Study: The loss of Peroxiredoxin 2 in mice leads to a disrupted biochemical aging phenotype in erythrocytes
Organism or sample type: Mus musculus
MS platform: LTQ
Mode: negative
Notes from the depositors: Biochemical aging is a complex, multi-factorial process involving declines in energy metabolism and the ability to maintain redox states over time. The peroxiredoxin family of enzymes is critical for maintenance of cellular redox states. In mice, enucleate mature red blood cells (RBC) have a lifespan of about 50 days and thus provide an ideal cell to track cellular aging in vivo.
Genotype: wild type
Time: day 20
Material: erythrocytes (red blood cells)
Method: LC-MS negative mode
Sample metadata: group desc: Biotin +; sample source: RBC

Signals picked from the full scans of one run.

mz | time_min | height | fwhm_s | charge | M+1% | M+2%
487.0 | 0.98 | 1.4e3 | 3 | - | - | -
316.4 | 0.99 | 1.4e3 | 9 | - | - | -
366.5 | 0.99 | 1.1e3 | 1 | - | - | -
350.9 | 1.00 | 1.1e3 | 3 | - | - | -
260.1 | 1.00 | 9.7e2 | 6 | - | - | -
127.1 | 1.02 | 8.9e3 | 5 | - | - | -
258.9 | 1.02 | 1.3e3 | 3 | - | - | -
298.1 | 1.03 | 9.5e2 | 2 | - | - | -
237.2 | 1.03 | 8.9e2 | 2 | - | - | -
200.2 | 1.04 | 3.3e3 | 3 | - | - | -
434.0 | 1.04 | 1.7e3 | 2 | - | - | -
267.1 | 1.05 | 1.6e3 | 2 | - | - | -
274.7 | 1.05 | 1.1e3 | 3 | - | - | -
344.2 | 1.05 | 1.0e3 | 4 | - | - | -
266.3 | 1.05 | 1.1e3 | 2 | - | - | -
244.1 | 1.07 | 1.4e3 | 4 | - | - | -
344.6 | 1.08 | 9.1e2 | 3 | - | - | -
224.1 | 1.08 | 3.7e3 | 2 | - | - | -
196.9 | 1.11 | 9.7e3 | 3 | 1 | 21 | -
167.1 | 1.11 | 7.2e3 | 4 | - | - | -
212.2 | 1.11 | 5.0e3 | 4 | - | - | -
196.2 | 1.11 | 3.1e3 | 3 | - | - | -
325.1 | 1.11 | 2.8e3 | 3 | 1 | 36 | 29
631.0 | 1.11 | 1.2e3 | 2 | 1 | 36 | -
499.1 | 1.11 | 1.0e3 | 4 | - | - | -
373.3 | 1.11 | 9.8e2 | 3 | 1 | 39 | -
338.1 | 1.12 | 3.3e3 | 5 | 1 | 38 | 17
235.0 | 1.12 | 2.1e3 | 4 | - | - | -
251.0 | 1.12 | 1.9e3 | 3 | - | - | -
662.9 | 1.12 | 1.9e3 | 3 | 1 | 22 | -
301.7 | 1.12 | 1.7e3 | 4 | - | - | -
360.9 | 1.12 | 9.2e2 | 2 | - | - | -
148.2 | 1.12 | 6.5e3 | 4 | - | - | -
514.9 | 1.12 | 1.6e3 | 3 | - | - | -
337.2 | 1.13 | 1.0e3 | 5 | - | - | -
326.7 | 1.13 | 9.9e2 | 2 | - | - | -
423.0 | 1.15 | 1.6e3 | 2 | - | - | -
299.3 | 1.16 | 9.8e2 | 8 | - | - | -
282.6 | 1.18 | 1.6e3 | 5 | - | - | -
266.3 | 1.18 | 9.7e2 | 5 | - | - | -
360.1 | 1.18 | 4.2e3 | 2 | 1 | 13 | -
244.7 | 1.18 | 2.6e3 | 5 | - | - | -
505.8 | 1.18 | 1.1e3 | 2 | 1 | 52 | -
350.7 | 1.18 | 9.1e2 | 6 | - | - | -
160.2 | 1.19 | 1.7e3 | 5 | - | - | -
379.2 | 1.19 | 1.1e3 | 3 | - | - | -
311.2 | 1.20 | 1.0e3 | 5 | - | - | -
240.2 | 1.21 | 1.1e3 | 5 | - | - | -
378.1 | 1.21 | 3.8e3 | 3 | - | - | -
623.6 | 1.22 | 1.7e3 | 1 | - | - | -
355.1 | 1.22 | 1.6e3 | 2 | 1 | 22 | -
252.0 | 1.22 | 1.2e3 | 3 | - | - | -
418.2 | 1.24 | 1.0e3 | 4 | - | - | -
304.9 | 1.24 | 1.0e3 | 2 | - | - | -
351.3 | 1.25 | 1.3e3 | 6 | - | - | -
242.3 | 1.26 | 1.1e3 | 4 | - | - | -
513.2 | 1.26 | 9.6e2 | 3 | - | - | -
293.1 | 1.26 | 9.4e2 | 4 | - | - | -
326.1 | 1.27 | 2.7e3 | 3 | - | - | -
532.9 | 1.28 | 1.4e3 | 4 | - | - | -
300.9 | 1.28 | 1.0e3 | 10 | - | - | -
181.1 | 1.29 | 5.8e3 | 2 | - | - | -
360.1 | 1.29 | 1.9e3 | 1 | - | - | -
748.2 | 1.30 | 1.5e3 | 3 | - | - | -
202.2 | 1.30 | 1.4e3 | 4 | - | - | -
396.1 | 1.30 | 9.4e2 | 3 | - | - | -
226.3 | 1.31 | 1.2e3 | 4 | - | - | -
302.3 | 1.31 | 1.1e3 | 4 | - | - | -
279.2 | 1.31 | 1.2e3 | 4 | - | - | -
699.8 | 1.31 | 9.7e2 | 3 | - | - | -
746.0 | 1.31 | 9.3e2 | 2 | 1 | 26 | -
540.2 | 1.32 | 5.5e3 | 2 | 1 | 26 | 4
274.2 | 1.32 | 4.6e3 | 2 | - | - | -
697.7 | 1.32 | 3.3e3 | 2 | - | - | -
679.6 | 1.32 | 2.2e3 | 4 | 1 | 15 | -
275.2 | 1.32 | 1.7e3 | 2 | - | - | -
694.3 | 1.32 | 1.2e3 | 2 | - | - | -
701.8 | 1.32 | 1.2e3 | 2 | - | - | -
757.4 | 1.32 | 9.1e2 | 3 | - | - | -
937.0 | 1.32 | 9.0e2 | 3 | - | - | -
684.1 | 1.33 | 1.1e3 | 3 | 1 | 36 | -
348.1 | 1.33 | 1.0e3 | 2 | - | - | -
350.2 | 1.34 | 2.1e3 | 2 | - | - | -
682.0 | 1.34 | 1.4e3 | 2 | - | - | -
683.2 | 1.34 | 1.1e3 | 2 | - | - | -
247.0 | 1.35 | 9.2e2 | 5 | - | - | -
224.1 | 1.36 | 3.6e3 | 3 | - | - | -
664.3 | 1.37 | 1.6e3 | 2 | - | - | -
144.3 | 1.38 | 4.5e3 | 6 | - | - | -
222.9 | 1.38 | 4.7e3 | 2 | - | - | -
328.2 | 1.38 | 2.7e3 | 5 | - | - | -
329.1 | 1.38 | 1.4e3 | 4 | - | - | -
467.1 | 1.38 | 1.2e3 | 3 | 1 | 35 | -
402.3 | 1.39 | 3.7e3 | 2 | 1 | 16 | -
351.1 | 1.39 | 1.5e3 | 5 | - | - | -
289.2 | 1.40 | 1.7e3 | 2 | 1 | 25 | -
233.1 | 1.40 | 1.7e3 | 3 | 1 | 24 | -
333.5 | 1.40 | 1.4e3 | 13 | - | - | -
315.9 | 1.40 | 1.3e3 | 4 | - | - | -
352.0 | 1.40 | 1.2e3 | 4 | 1 | 34 | -
316.5 | 1.40 | 1.2e3 | 10 | - | - | -
332.3 | 1.40 | 8.9e2 | 2 | - | - | -
194.2 | 1.40 | 9.5e3 | 3 | - | - | -
266.9 | 1.40 | 6.9e3 | 2 | 1 | 19 | -
375.2 | 1.40 | 1.3e3 | 2 | - | - | -
305.1 | 1.40 | 1.0e3 | 4 | - | - | -
445.1 | 1.40 | 1.0e3 | 3 | 1 | 48 | -
321.2 | 1.40 | 1.0e3 | 4 | - | - | -
252.3 | 1.40 | 9.4e2 | 5 | - | - | -
560.4 | 1.40 | 9.2e2 | 3 | - | - | -
130.2 | 1.41 | 5.7e3 | 3 | - | - | -
217.0 | 1.41 | 2.9e3 | 4 | - | - | -
193.1 | 1.41 | 2.1e3 | 5 | - | - | -
222.2 | 1.41 | 2.1e3 | 4 | - | - | -
407.0 | 1.42 | 8.6e3 | 2 | 1 | 14 | 10
287.2 | 1.42 | 1.1e3 | 8 | - | - | -
270.1 | 1.43 | 1.6e3 | 2 | - | - | -
459.1 | 1.43 | 1.3e3 | 2 | - | - | -
192.1 | 1.43 | 1.3e3 | 7 | - | - | -
333.7 | 1.44 | 1.2e3 | 3 | - | - | -
224.1 | 1.46 | 8.9e3 | 2 | - | - | -
377.0 | 1.46 | 6.0e3 | 2 | - | - | -
188.1 | 1.46 | 2.2e3 | 6 | - | - | -
285.2 | 1.46 | 1.3e3 | 2 | - | - | -
286.1 | 1.46 | 1.0e3 | 3 | - | - | -
308.0 | 1.47 | 1.2e3 | 2 | - | - | -
238.1 | 1.47 | 1.0e3 | 2 | - | - | -
259.1 | 1.48 | 1.8e3 | 2 | - | - | -
120.4 | 1.49 | 3.3e3 | 13 | - | - | -
261.1 | 1.49 | 1.7e3 | 10 | - | - | -
160.3 | 1.50 | 1.8e3 | 21 | - | - | -
246.1 | 1.50 | 1.5e3 | 12 | - | - | -
236.4 | 1.51 | 9.5e2 | 3 | - | - | -
228.0 | 1.52 | 4.2e3 | 2 | - | - | -
302.2 | 1.52 | 3.4e3 | 3 | - | - | -
300.9 | 1.52 | 9.8e2 | 3 | - | - | -
267.1 | 1.53 | 5.8e3 | 2 | 1 | 18 | -
378.2 | 1.53 | 5.2e3 | 2 | 1 | 32 | -
237.1 | 1.53 | 1.6e3 | 5 | - | - | -
351.0 | 1.53 | 1.2e3 | 9 | - | - | -
363.1 | 1.54 | 4.3e3 | 2 | - | - | -
286.9 | 1.55 | 9.0e2 | 6 | - | - | -
259.1 | 1.56 | 4.4e3 | 2 | 1 | 21 | -
222.1 | 1.56 | 1.9e3 | 2 | - | - | -
293.1 | 1.56 | 9.9e2 | 2 | - | - | -
206.1 | 1.57 | 2.2e3 | 2 | - | - | -
240.1 | 1.57 | 1.0e3 | 3 | - | - | -
351.9 | 1.57 | 1.0e3 | 2 | - | - | -
244.8 | 1.58 | 2.7e3 | 23 | - | - | -
298.2 | 1.58 | 1.1e3 | 3 | - | - | -
350.5 | 1.60 | 1.1e3 | 6 | - | - | -
110.3 | 1.61 | 1.1e3 | 6 | - | - | -
344.2 | 1.61 | 9.3e2 | 8 | - | - | -
250.8 | 1.62 | 1.0e3 | 5 | - | - | -
410.0 | 1.63 | 3.2e3 | 4 | - | - | -
420.2 | 1.63 | 2.8e3 | 3 | - | - | -
372.8 | 1.63 | 1.1e3 | 6 | - | - | -
528.8 | 1.64 | 4.2e3 | 3 | - | - | -
204.4 | 1.64 | 1.6e3 | 6 | - | - | -
412.1 | 1.64 | 1.4e3 | 5 | 1 | 43 | -
247.1 | 1.64 | 9.0e2 | 3 | - | - | -
264.1 | 1.65 | 1.7e3 | 3 | - | - | -
236.2 | 1.66 | 2.0e3 | 2 | - | - | -
530.0 | 1.66 | 1.2e3 | 3 | 1 | 30 | -
156.2 | 1.67 | 1.5e3 | 15 | - | - | -
258.1 | 1.67 | 1.3e3 | 2 | - | - | -
398.2 | 1.68 | 3.9e3 | 1 | - | - | -
662.1 | 1.68 | 2.0e3 | 3 | 1 | 59 | -
381.0 | 1.68 | 1.5e3 | 3 | - | - | -
301.1 | 1.68 | 1.2e3 | 2 | - | - | -
282.3 | 1.68 | 9.7e2 | 11 | - | - | -
216.3 | 1.69 | 1.0e3 | 8 | - | - | -
251.1 | 1.70 | 2.3e3 | 2 | - | - | -
330.6 | 1.70 | 1.1e3 | 7 | - | - | -
373.3 | 1.70 | 1.1e3 | 4 | - | - | -
235.1 | 1.70 | 9.2e2 | 12 | - | - | -
224.1 | 1.70 | 9.9e2 | 4 | - | - | -
287.2 | 1.71 | 1.1e3 | 1 | - | - | -
443.1 | 1.72 | 2.3e3 | 3 | 1 | 38 | 27
383.2 | 1.72 | 1.8e3 | 2 | 1 | 26 | -
246.8 | 1.72 | 1.4e3 | 3 | - | - | -
513.2 | 1.74 | 1.3e3 | 2 | - | - | -
662.2 | 1.74 | 1.5e3 | 2 | - | - | -
266.6 | 1.74 | 1.4e3 | 8 | - | - | -
327.9 | 1.74 | 9.0e2 | 10 | - | - | -
421.0 | 1.75 | 1.6e3 | 2 | - | - | -
485.1 | 1.76 | 9.8e2 | 2 | - | - | -
397.2 | 1.77 | 1.2e3 | 2 | 1 | 19 | -
372.7 | 1.77 | 9.0e2 | 4 | - | - | -
518.5 | 1.80 | 1.8e3 | 5 | - | - | -
457.1 | 1.80 | 1.1e3 | 3 | - | - | -
434.0 | 1.81 | 3.4e3 | 3 | - | - | -
497.9 | 1.82 | 2.2e3 | 1 | - | - | -
328.8 | 1.83 | 9.1e2 | 6 | - | - | -
210.1 | 1.84 | 1.5e3 | 3 | - | - | -
341.2 | 1.84 | 2.9e3 | 2 | - | - | -
193.1 | 1.85 | 5.8e3 | 2 | - | - | -
387.0 | 1.85 | 1.4e3 | 3 | - | - | -
328.4 | 1.85 | 1.2e3 | 4 | - | - | -
427.0 | 1.85 | 1.0e3 | 2 | - | - | -
570.2 | 1.87 | 1.0e3 | 2 | - | - | -
188.1 | 1.87 | 1.6e3 | 3 | - | - | -
270.3 | 1.87 | 1.2e3 | 4 | - | - | -
239.0 | 1.88 | 1.8e3 | 5 | - | - | -
301.8 | 1.88 | 1.3e3 | 2 | - | - | -
450.9 | 1.88 | 1.3e3 | 4 | - | - | -
218.0 | 1.89 | 1.0e4 | 2 | - | - | -
367.2 | 1.89 | 6.7e3 | 2 | 1 | 29 | 6
233.1 | 1.89 | 5.4e3 | 3 | - | - | -
232.1 | 1.89 | 2.7e3 | 2 | - | - | -
156.3 | 1.89 | 1.9e3 | 7 | - | - | -
272.1 | 1.89 | 1.8e3 | 4 | - | - | -
562.2 | 1.89 | 1.7e3 | 2 | 1 | 34 | -
208.1 | 1.89 | 1.7e3 | 2 | - | - | -
383.2 | 1.89 | 1.6e3 | 2 | 1 | 28 | -
220.1 | 1.89 | 1.6e3 | 3 | - | - | -
170.3 | 1.90 | 4.4e3 | 2 | - | - | -
217.2 | 1.90 | 3.3e3 | 3 | - | - | -
268.1 | 1.90 | 2.1e3 | 2 | - | - | -
715.3 | 1.90 | 1.9e3 | 2 | - | - | -
359.1 | 1.90 | 1.4e3 | 3 | 1 | 34 | -
578.0 | 1.90 | 1.2e3 | 2 | - | - | -
202.2 | 1.90 | 1.3e3 | 4 | - | - | -
339.7 | 1.91 | 1.1e3 | 4 | - | - | -
528.9 | 1.92 | 3.6e3 | 2 | 1 | 24 | 21
379.4 | 1.92 | 1.0e3 | 3 | - | - | -
226.6 | 1.93 | 1.2e3 | 3 | - | - | -
329.6 | 1.93 | 1.2e3 | 2 | - | - | -
192.2 | 1.93 | 1.0e3 | 9 | - | - | -
478.9 | 1.93 | 1.0e3 | 2 | - | - | -
434.2 | 1.93 | 2.5e3 | 2 | - | - | -
518.9 | 1.93 | 8.9e2 | 3 | 1 | 33 | -
223.1 | 1.94 | 3.7e3 | 2 | - | - | -
295.1 | 1.94 | 2.6e3 | 2 | - | - | -
345.2 | 1.94 | 2.2e3 | 3 | - | - | -
377.2 | 1.94 | 1.6e3 | 2 | 1 | 42 | -
443.0 | 1.94 | 1.5e3 | 3 | 1 | 36 | -
392.2 | 1.94 | 1.2e3 | 2 | 1 | 33 | -
244.9 | 1.95 | 2.2e3 | 15 | - | - | -
221.1 | 1.95 | 1.5e3 | 4 | - | - | -
441.1 | 1.95 | 1.3e3 | 2 | - | - | -
328.9 | 1.95 | 1.2e3 | 4 | - | - | -
302.9 | 1.96 | 9.6e2 | 3 | - | - | -
266.1 | 1.96 | 1.2e3 | 4 | - | - | -
286.7 | 1.96 | 1.1e3 | 11 | - | - | -
264.2 | 1.97 | 2.0e3 | 2 | - | - | -
242.3 | 1.97 | 1.5e3 | 5 | - | - | -
272.7 | 1.97 | 1.1e3 | 3 | - | - | -
265.1 | 1.97 | 9.6e2 | 5 | - | - | -
313.3 | 1.97 | 9.5e2 | 4 | - | - | -
178.1 | 1.98 | 1.1e4 | 2 | - | - | -
528.8 | 1.98 | 3.5e3 | 2 | 1 | 38 | -
306.1 | 1.98 | 1.4e3 | 6 | - | - | -
636.2 | 1.99 | 1.5e3 | 1 | 1 | 20 | 11
237.1 | 1.99 | 1.4e3 | 3 | - | - | -
350.9 | 2.00 | 9.5e2 | 5 | 1 | 38 | -
267.1 | 2.02 | 1.3e3 | 11 | - | - | -
350.5 | 2.03 | 1.1e3 | 3 | - | - | -
443.0 | 2.04 | 6.5e3 | 2 | - | - | -
228.9 | 2.04 | 4.2e3 | 14 | - | - | -
156.2 | 2.04 | 1.6e3 | 11 | - | - | -
465.2 | 2.05 | 9.1e2 | 4 | - | - | -
247.0 | 2.06 | 1.0e3 | 5 | - | - | -
250.4 | 2.06 | 1.7e3 | 8 | - | - | -
427.0 | 2.07 | 1.9e3 | 3 | 1 | 33 | -
444.2 | 2.07 | 1.4e3 | 2 | - | - | -
328.7 | 2.07 | 1.4e3 | 12 | - | - | -
259.0 | 2.08 | 1.1e3 | 6 | - | - | -
274.3 | 2.08 | 9.1e2 | 4 | - | - | -
138.1 | 2.09 | 4.7e3 | 4 | - | - | -
263.0 | 2.10 | 1.1e3 | 3 | - | - | -
250.9 | 2.10 | 1.6e3 | 6 | - | - | -
334.6 | 2.10 | 1.3e3 | 11 | - | - | -
278.4 | 2.10 | 9.1e2 | 8 | - | - | -
758.3 | 2.11 | 1.2e3 | 2 | - | - | -
221.4 | 2.11 | 1.1e3 | 3 | - | - | -
222.0 | 2.12 | 2.6e3 | 3 | - | - | -
291.2 | 2.14 | 1.6e3 | 5 | - | - | -
267.4 | 2.14 | 1.1e3 | 8 | - | - | -
478.5 | 2.15 | 4.9e3 | 1 | 1 | 12 | -
647.7 | 2.15 | 4.2e3 | 3 | 1 | 38 | -
939.1 | 2.15 | 2.6e3 | 2 | - | - | -
834.9 | 2.15 | 2.1e3 | 3 | - | - | -
224.1 | 2.15 | 1.8e3 | 3 | - | - | -
308.0 | 2.15 | 1.4e3 | 5 | - | - | -
455.1 | 2.15 | 9.2e2 | 5 | - | - | -
253.2 | 2.16 | 7.3e3 | 3 | - | - | -
439.3 | 2.16 | 6.9e3 | 4 | - | - | -
292.0 | 2.16 | 4.4e3 | 4 | 1 | 23 | 13
440.3 | 2.16 | 3.4e3 | 3 | 1 | 26 | -
252.6 | 2.16 | 3.3e3 | 3 | - | - | -
623.6 | 2.16 | 3.1e3 | 2 | - | - | -
225.1 | 2.16 | 2.7e3 | 3 | - | - | -
244.2 | 2.16 | 1.9e3 | 2 | - | - | -
268.1 | 2.16 | 1.6e3 | 3 | - | - | -
226.0 | 2.16 | 1.5e3 | 4 | - | - | -
373.1 | 2.16 | 1.4e3 | 4 | - | - | -
274.9 | 2.16 | 1.3e3 | 6 | - | - | -
414.5 | 2.16 | 1.1e3 | 3 | - | - | -
461.6 | 2.16 | 1.1e3 | 3 | - | - | -
833.5 | 2.16 | 9.9e2 | 3 | - | - | -
371.0 | 2.16 | 8.9e2 | 3 | - | - | -
299.2 | 2.16 | 1.5e3 | 4 | - | - | -
295.2 | 2.16 | 1.5e3 | 4 | - | - | -
339.2 | 2.17 | 2.4e3 | 3 | 1 | 28 | -
427.0 | 2.17 | 1.3e3 | 2 | - | - | -
664.0 | 2.17 | 1.3e3 | 3 | - | - | -
646.8 | 2.18 | 1.8e3 | 4 | - | - | -
670.2 | 2.18 | 1.6e3 | 2 | - | - | -
438.2 | 2.18 | 1.4e3 | 2 | - | - | -
522.7 | 2.18 | 9.6e2 | 2 | - | - | -
314.1 | 2.20 | 1.3e3 | 2 | - | - | -
328.6 | 2.21 | 9.2e2 | 4 | - | - | -
215.1 | 2.22 | 2.2e3 | 5 | - | - | -
381.1 | 2.22 | 1.7e3 | 5 | 1 | 32 | -
266.6 | 2.22 | 1.3e3 | 4 | - | - | -
417.2 | 2.23 | 2.5e3 | 2 | - | - | -
192.1 | 2.24 | 3.2e3 | 3 | - | - | -
274.5 | 2.24 | 1.1e3 | 6 | - | - | -
250.2 | 2.25 | 9.8e2 | 12 | - | - | -
191.2 | 2.25 | 3.6e3 | 2 | - | - | -
316.7 | 2.26 | 1.2e3 | 9 | - | - | -
329.6 | 2.27 | 1.1e3 | 8 | - | - | -
529.0 | 2.29 | 1.1e3 | 2 | 1 | 49 | -
350.6 | 2.29 | 9.8e2 | 6 | - | - | -
286.6 | 2.29 | 9.4e2 | 12 | - | - | -
120.3 | 2.30 | 2.2e3 | 3 | - | - | -
419.3 | 2.30 | 9.9e2 | 3 | - | - | -
418.4 | 2.31 | 9.3e2 | 8 | - | - | -
417.3 | 2.32 | 1.5e3 | 4 | - | - | -
266.3 | 2.32 | 1.3e3 | 4 | - | - | -
372.5 | 2.32 | 9.0e2 | 11 | - | - | -
391.2 | 2.34 | 2.5e3 | 2 | 1 | 26 | -
372.8 | 2.34 | 1.1e3 | 5 | - | - | -
156.3 | 2.35 | 1.6e3 | 6 | - | - | -
604.0 | 2.35 | 9.6e2 | 2 | - | - | -
313.4 | 2.35 | 9.1e2 | 3 | - | - | -
395.2 | 2.35 | 9.0e2 | 3 | - | - | -
434.9 | 2.35 | 9.0e2 | 2 | - | - | -
383.2 | 2.36 | 3.6e3 | 2 | - | - | -
268.6 | 2.36 | 9.7e2 | 4 | - | - | -
328.6 | 2.37 | 1.4e3 | 8 | - | - | -
434.0 | 2.37 | 9.9e2 | 3 | - | - | -
221.1 | 2.37 | 8.9e2 | 8 | - | - | -
272.9 | 2.38 | 1.1e3 | 8 | - | - | -
326.7 | 2.38 | 9.9e2 | 4 | - | - | -
311.2 | 2.38 | 9.7e2 | 3 | - | - | -
476.1 | 2.39 | 1.2e3 | 4 | - | - | -
272.3 | 2.39 | 1.2e3 | 5 | - | - | -
252.1 | 2.39 | 9.2e2 | 8 | - | - | -
160.3 | 2.39 | 1.1e3 | 17 | - | - | -
250.8 | 2.40 | 2.3e3 | 13 | - | - | -
246.2 | 2.40 | 1.7e3 | 2 | - | - | -
356.6 | 2.40 | 1.6e3 | 4 | 1 | 21 | -
278.3 | 2.40 | 1.2e3 | 7 | - | - | -
235.1 | 2.40 | 9.8e2 | 11 | - | - | -
295.2 | 2.41 | 1.2e3 | 3 | - | - | -
302.7 | 2.41 | 1.1e3 | 6 | - | - | -
144.3 | 2.42 | 3.3e3 | 17 | - | - | -
329.2 | 2.42 | 9.5e2 | 6 | - | - | -
259.1 | 2.42 | 9.4e2 | 6 | - | - | -
228.2 | 2.43 | 2.2e3 | 3 | - | - | -
238.1 | 2.45 | 3.9e3 | 2 | - | - | -
206.1 | 2.45 | 3.4e3 | 2 | - | - | -
279.2 | 2.46 | 4.0e3 | 3 | - | - | -
280.2 | 2.46 | 2.2e3 | 3 | - | - | -
558.8 | 2.47 | 1.0e4 | 3 | 1 | 27 | -
560.8 | 2.47 | 4.9e3 | 3 | 1 | 27 | 19
417.3 | 2.47 | 1.8e3 | 2 | - | - | -
581.0 | 2.47 | 1.6e3 | 3 | 1 | 53 | -
558.1 | 2.47 | 9.3e2 | 4 | - | - | -
583.0 | 2.48 | 8.9e2 | 2 | 1 | 49 | -
314.6 | 2.49 | 9.9e2 | 10 | - | - | -
373.4 | 2.49 | 9.5e2 | 14 | - | - | -
126.2 | 2.49 | 9.1e3 | 2 | - | - | -
328.3 | 2.49 | 1.2e3 | 4 | - | - | -
272.1 | 2.50 | 1.6e3 | 3 | - | - | -
416.8 | 2.50 | 1.4e3 | 4 | - | - | -
100.3 | 2.51 | 1.8e3 | 27 | - | - | -
237.1 | 2.51 | 1.5e3 | 7 | - | - | -
420.6 | 2.51 | 8.9e2 | 2 | - | - | -
120.5 | 2.52 | 3.6e3 | 2 | - | - | -
194.3 | 2.52 | 1.9e3 | 5 | - | - | -
160.3 | 2.52 | 1.6e3 | 5 | - | - | -
434.3 | 2.52 | 9.8e2 | 3 | - | - | -
637.4 | 2.52 | 9.2e2 | 2 | - | - | -
156.2 | 2.52 | 1.4e3 | 4 | - | - | -
267.1 | 2.52 | 1.3e3 | 8 | - | - | -
427.3 | 2.53 | 3.5e3 | 2 | 1 | 36 | -
314.1 | 2.53 | 9.2e2 | 4 | - | - | -
144.4 | 2.54 | 3.5e3 | 6 | - | - | -
216.2 | 2.54 | 1.3e3 | 8 | - | - | -
372.6 | 2.54 | 1.3e3 | 13 | - | - | -
236.1 | 2.54 | 1.0e3 | 3 | - | - | -
439.8 | 2.54 | 9.7e2 | 2 | - | - | -
148.1 | 2.55 | 4.2e3 | 2 | - | - | -
282.4 | 2.55 | 1.7e3 | 12 | - | - | -
399.3 | 2.55 | 9.2e2 | 2 | 1 | 33 | -
246.9 | 2.55 | 1.8e3 | 2 | - | - | -
333.9 | 2.56 | 1.4e3 | 4 | - | - | -
